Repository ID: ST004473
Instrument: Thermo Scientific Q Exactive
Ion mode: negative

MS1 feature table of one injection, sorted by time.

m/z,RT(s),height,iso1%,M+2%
306.854,456,3.6e4,-,-
176.002,457,1.1e5,-,-
88.998,457,6.9e4,-,-
134.973,459,4.4e4,-,-
95.976,459,3.7e4,-,-
141.070,460,9.4e4,-,-
151.061,460,5.5e4,-,-
182.923,461,4.8e4,-,-
130.040,461,4.1e4,-,-
176.984,463,1.3e5,-,-
103.006,463,8.6e4,-,-
114.031,463,5.2e4,-,-
97.004,463,4.4e4,-,-
214.995,463,3.7e4,-,-
255.089,464,2.0e5,13,-
435.152,464,1.0e5,-,-
375.131,464,9.8e4,-,-
141.070,466,1.3e5,-,-
185.043,466,6.2e4,-,-
89.051,466,6.1e4,-,-
95.010,466,5.1e4,-,-
130.135,466,3.9e4,-,-
114.936,467,4.0e4,-,-
196.994,469,1.1e5,-,-
313.098,469,6.6e4,-,-
232.979,469,4.8e4,-,-
180.041,469,3.7e4,-,-
246.898,470,9.6e4,-,-
359.152,472,9.8e4,20,-
94.951,472,4.8e4,-,-
140.963,473,1.3e5,-,-
222.937,473,8.0e4,-,-
186.104,473,7.3e4,-,-
307.112,475,4.6e4,-,-
205.098,476,2.5e5,14,-
235.072,476,1.0e5,-,-
281.108,476,6.2e4,-,-
89.051,478,4.6e4,-,-
210.041,478,4.4e4,-,-
130.135,478,3.7e4,-,-
163.082,479,5.6e4,-,-
118.952,480,4.0e4,-,-
180.926,482,1.4e5,-,-
145.971,483,3.9e4,-,-
182.989,483,3.8e4,-,-
159.066,485,7.6e4,-,-
286.891,485,6.2e4,-,-
141.070,486,1.4e5,-,-
176.984,486,1.2e5,-,-
262.929,486,4.8e4,-,-
114.936,486,3.8e4,-,-
310.935,488,3.8e4,-,-
114.936,491,3.8e4,-,-
176.984,494,1.1e5,-,-
259.113,494,8.2e4,-,-
88.040,495,4.0e5,-,-
218.204,495,1.1e5,-,-
94.005,495,1.0e5,-,-
218.006,495,9.8e4,-,-
95.025,495,7.2e4,-,-
151.026,495,3.9e4,-,-
240.085,496,2.5e5,8,-
140.964,496,1.7e5,-,-
148.952,496,5.3e4,-,-
302.060,496,4.2e4,-,-
322.077,498,2.7e5,10,-
303.081,498,2.3e5,11,-
276.062,498,2.3e5,-,-
322.089,498,1.6e5,-,-
219.101,498,1.5e5,-,-
194.046,498,1.3e5,-,-
143.021,498,1.1e5,-,-
244.100,498,1.1e5,-,-
298.044,498,9.4e4,-,-
459.196,498,9.3e4,-,-
318.029,498,7.1e4,-,-
321.081,498,6.9e4,-,-
445.200,498,6.5e4,-,-
364.125,498,6.5e4,-,-
153.103,498,4.9e4,-,-
132.045,498,4.8e4,-,-
320.026,498,4.8e4,-,-
262.067,498,4.7e4,-,-
236.992,498,4.5e4,-,-
278.059,499,7.5e4,-,-
382.110,499,6.8e4,-,-
346.050,499,5.7e4,-,-
344.071,499,5.2e4,-,-
368.032,499,4.2e4,-,-
181.073,502,1.3e5,-,-
336.136,504,8.3e4,29,-
294.904,504,4.8e4,-,-
218.002,505,1.1e5,-,-
270.943,505,1.1e5,-,-
130.060,505,9.7e4,-,-
334.897,506,4.4e4,-,-
207.945,508,3.7e4,-,-
143.991,509,1.1e5,-,-
90.971,509,7.8e4,-,-
101.981,509,6.1e4,-,-
100.986,509,4.5e4,-,-
204.971,511,2.1e5,-,-
162.960,511,1.8e5,-,-
127.001,511,1.7e5,-,-
228.932,511,1.5e5,-,-
246.981,511,1.1e5,-,-
188.939,511,1.1e5,-,-
139.015,511,6.4e4,-,-
286.974,511,5.3e4,-,-
256.996,511,4.8e4,-,-
204.913,511,4.2e4,-,-
152.996,512,1.4e5,-,-
123.989,514,7.6e4,-,-
331.029,515,5.8e4,-,-
112.986,517,2.8e5,-,-
307.068,517,1.5e5,-,-
160.062,517,9.6e4,-,-
225.065,518,3.5e5,17,-
164.047,518,1.2e5,-,-
288.060,518,1.0e5,-,-
159.093,518,6.5e4,-,-
164.101,518,5.4e4,-,-
155.071,518,4.8e4,-,-
107.036,518,4.8e4,-,-
213.015,518,4.7e4,-,-
124.052,518,4.3e4,-,-
367.089,518,3.9e4,-,-
116.929,519,3.9e5,-,-
119.050,519,3.6e5,-,-
204.080,519,1.6e5,-,-
280.050,519,1.3e5,-,-
412.126,519,9.2e4,40,-
130.066,519,7.8e4,-,-
158.939,519,7.1e4,-,-
299.071,519,7.1e4,-,-
98.949,519,6.8e4,-,-
161.036,519,6.6e4,-,-
168.030,519,5.0e4,-,-
117.929,519,4.9e4,-,-
186.056,519,4.9e4,-,-
232.059,519,4.8e4,-,-
448.102,519,4.7e4,-,-
484.102,519,3.9e4,-,-
452.118,519,3.9e4,-,-
260.060,521,4.1e5,13,-
329.151,521,4.0e5,22,-
142.066,521,3.8e5,-,-
445.091,521,3.7e5,20,36
118.066,521,3.5e5,-,-
390.144,521,3.4e5,25,-
165.007,521,2.5e5,-,-
368.162,521,2.4e5,25,-
322.061,521,2.4e5,-,-
261.041,521,2.2e5,14,31
248.054,521,2.0e5,-,-
429.154,521,1.2e5,-,-
146.061,521,1.1e5,-,-
224.027,521,1.1e5,-,-
280.012,521,1.0e5,-,-
302.107,521,9.1e4,-,-
232.069,521,8.1e4,-,-
157.077,521,8.1e4,-,-
407.173,521,7.5e4,-,-
205.050,521,7.2e4,-,-
114.936,521,7.2e4,-,-
550.149,521,7.0e4,-,-
160.936,521,6.4e4,-,-
577.205,521,6.3e4,-,-
205.067,521,6.2e4,-,-
283.023,521,5.4e4,-,-
105.979,521,5.1e4,-,-
239.059,521,5.0e4,-,-
267.233,521,4.8e4,-,-
172.142,521,4.7e4,-,-
262.023,521,4.6e4,-,-
250.982,521,4.4e4,-,-
472.146,521,4.1e4,-,-
97.029,521,3.7e4,-,-
125.900,522,4.1e5,-,-
116.035,522,3.3e5,-,-
134.866,522,2.4e5,-,-
135.971,522,1.5e5,-,-
72.009,522,1.4e5,-,-
433.135,522,8.1e4,-,-
278.001,522,6.4e4,-,-
385.070,522,5.4e4,-,-
367.107,522,5.0e4,-,-
449.084,522,4.8e4,-,-
158.989,522,4.5e4,-,-
173.118,522,4.3e4,-,-
116.934,522,3.9e4,-,-
73.029,524,4.0e5,-,-
119.050,524,3.8e5,-,-
134.865,524,3.6e5,-,-
165.142,524,2.5e5,-,-
130.051,524,1.7e5,-,-
167.079,524,8.4e4,-,-
200.048,524,7.6e4,-,-
183.103,524,7.5e4,-,-
159.086,524,5.1e4,-,-
80.917,524,3.8e4,-,-
249.049,525,3.2e5,11,-
125.899,525,3.1e5,-,-
222.030,525,3.1e5,-,-
286.067,525,1.8e5,14,-
253.033,525,1.6e5,-,-
127.897,525,1.4e5,-,-
391.125,525,1.4e5,-,-
262.049,525,1.1e5,-,-
146.988,525,1.1e5,-,-
457.097,525,7.8e4,-,-
341.037,525,7.8e4,-,-
147.947,525,6.0e4,-,-
385.108,525,5.9e4,-,-
136.862,525,5.7e4,-,-
538.193,525,5.3e4,-,-
341.031,525,4.6e4,-,-
323.064,525,4.3e4,-,-
201.113,525,3.9e4,-,-
219.007,525,3.9e4,-,-
199.170,526,2.9e5,16,-
342.029,526,2.3e5,-,-
164.095,526,2.1e5,-,-
146.046,526,2.0e5,-,-
141.070,526,1.6e5,-,-
136.863,526,1.5e5,-,-
306.084,526,1.3e5,-,-
328.078,526,9.7e4,-,-
238.040,526,8.2e4,-,-
338.037,526,7.8e4,-,-
164.093,526,6.7e4,-,-
164.050,526,6.2e4,-,-
101.040,526,4.6e4,-,-
166.014,526,4.3e4,-,-
180.030,526,3.6e4,-,-
236.971,528,9.1e4,-,-
352.039,528,7.6e4,-,-
164.102,528,6.6e4,-,-
100.004,528,4.1e4,-,-
344.026,528,3.9e4,-,-
165.056,528,3.8e4,-,-
169.087,529,9.5e4,-,-
189.070,529,6.4e4,-,-
99.047,529,5.0e4,-,-
362.054,529,4.0e4,-,-
140.963,531,1.8e5,-,-
310.029,531,1.0e5,-,-
233.057,531,9.5e4,-,-
88.997,531,6.3e4,-,-
327.995,532,5.2e4,-,-
202.987,533,3.8e4,-,-
89.051,535,6.2e4,-,-
260.083,535,6.0e4,-,-
376.001,535,4.2e4,-,-
123.989,536,7.1e4,-,-
204.913,536,4.8e4,-,-
204.971,538,2.0e5,-,-
132.982,538,1.4e5,-,-
235.974,538,5.8e4,-,-
256.996,538,5.3e4,-,-
299.006,538,4.8e4,-,-
246.898,538,4.4e4,-,-
240.964,538,3.9e4,-,-
159.015,538,3.9e4,-,-
280.957,538,3.7e4,-,-
162.960,539,1.7e5,-,-
188.939,539,1.0e5,-,-
270.943,539,6.8e4,-,-
88.998,539,6.3e4,-,-
242.078,541,1.4e5,-,-
180.926,541,8.0e4,-,-
127.040,541,6.9e4,-,-
286.974,541,4.3e4,-,-
126.020,542,4.1e4,-,-
131.043,543,2.2e5,-,-
317.148,543,2.0e5,-,-
308.045,543,1.9e5,-,-
130.068,543,1.5e5,-,-
130.051,543,1.0e5,-,-
411.107,543,7.0e4,-,-
307.053,543,5.3e4,-,-
213.150,543,5.0e4,-,-
95.010,543,4.5e4,-,-
130.126,543,3.8e4,-,-
136.016,543,3.7e4,-,-
357.109,545,3.0e5,-,-
188.046,545,3.0e5,-,-
246.066,545,2.1e5,-,-
228.064,545,1.9e5,-,-
138.988,545,1.3e5,-,-
130.060,545,1.0e5,-,-
299.138,545,1.0e5,-,-
130.113,545,9.3e4,-,-
150.002,545,9.3e4,-,-
159.066,545,7.6e4,-,-
227.075,545,5.6e4,-,-
319.097,545,5.2e4,-,-
295.166,545,5.2e4,-,-
252.083,546,2.7e5,-,-
143.071,546,1.7e5,-,-
268.122,546,1.2e5,-,-
246.028,546,1.1e5,-,-
165.078,546,1.0e5,-,-
307.047,546,1.0e5,-,-
199.055,546,9.4e4,-,-
339.200,546,6.1e4,-,-
113.061,548,2.2e5,-,-
215.065,548,2.0e5,-,-
323.157,548,1.9e5,-,-
317.139,548,1.4e5,-,-
448.196,548,1.3e5,-,-
359.150,548,1.2e5,-,-
120.016,548,1.2e5,-,-
365.167,548,1.1e5,-,-
269.249,548,9.0e4,-,-
89.926,548,7.4e4,-,-
343.173,548,7.2e4,-,-
334.086,548,6.3e4,-,-
114.936,548,6.1e4,-,-
310.042,548,5.7e4,-,-
198.075,548,5.4e4,-,-
193.096,548,4.6e4,-,-
214.070,549,3.2e5,-,-
76.970,549,2.5e5,-,-
272.099,549,2.3e5,-,-
317.102,549,1.2e5,-,-
190.043,549,1.0e5,-,-
109.041,549,9.4e4,-,-
122.022,549,8.9e4,-,-
318.055,549,8.2e4,-,-
389.128,549,7.7e4,-,-
248.057,549,7.6e4,-,-
358.113,549,6.8e4,-,-
167.108,549,5.8e4,-,-
436.240,549,5.2e4,-,-
421.227,549,4.9e4,-,-
294.094,550,1.1e5,-,-
265.148,550,9.7e4,-,-
218.093,550,9.5e4,-,-
94.951,550,4.6e4,-,-
204.055,552,1.6e5,-,-
235.954,552,7.1e4,-,-
215.129,552,6.4e4,-,-
125.036,552,4.9e4,-,-
332.145,553,3.1e5,-,-
85.029,553,1.4e5,-,-
130.111,553,1.1e5,-,-
213.186,553,6.9e4,-,-
136.991,553,6.4e4,-,-
160.935,553,3.6e4,-,-
130.072,555,2.4e5,-,-
122.033,555,1.6e5,-,-
276.044,555,1.4e5,-,-
221.093,555,6.8e4,-,-
190.026,555,5.0e4,-,-
101.981,555,4.8e4,-,-
74.962,555,4.7e4,-,-
145.087,555,3.9e4,-,-
78.919,555,3.9e4,-,-
87.020,556,5.1e4,-,-
288.155,556,3.9e4,-,-
161.045,556,3.8e4,-,-
134.895,557,2.6e5,-,-
165.019,557,6.7e4,-,-
163.040,557,5.9e4,-,-
144.111,557,3.7e4,-,-
180.926,559,1.0e5,-,-
128.045,559,4.5e4,-,-
143.035,559,3.9e4,-,-
112.986,560,2.6e5,-,-
140.964,560,1.5e5,-,-
137.024,560,8.1e4,-,-
164.139,560,5.7e4,-,-
88.998,560,4.5e4,-,-
232.979,562,5.2e4,-,-
213.015,562,5.0e4,-,-
206.950,562,4.4e4,-,-
182.989,562,4.3e4,-,-
328.984,562,4.1e4,-,-
188.939,563,1.5e5,-,-
294.904,563,6.1e4,-,-
256.996,563,5.4e4,-,-
204.913,563,5.2e4,-,-
141.070,565,1.5e5,-,-
157.098,565,1.2e5,-,-
176.984,565,8.6e4,-,-
240.964,565,4.9e4,-,-
334.896,565,4.2e4,-,-
95.010,565,3.8e4,-,-
181.009,566,3.4e5,-,-
136.892,566,1.2e5,-,-
244.906,566,4.2e4,-,-
134.895,567,3.9e5,-,-
204.971,567,2.6e5,-,-
162.960,567,2.5e5,-,-
228.932,567,1.8e5,-,-
140.963,567,1.3e5,-,-
94.005,567,8.8e4,-,-
142.996,567,5.9e4,-,-
246.898,567,5.4e4,-,-
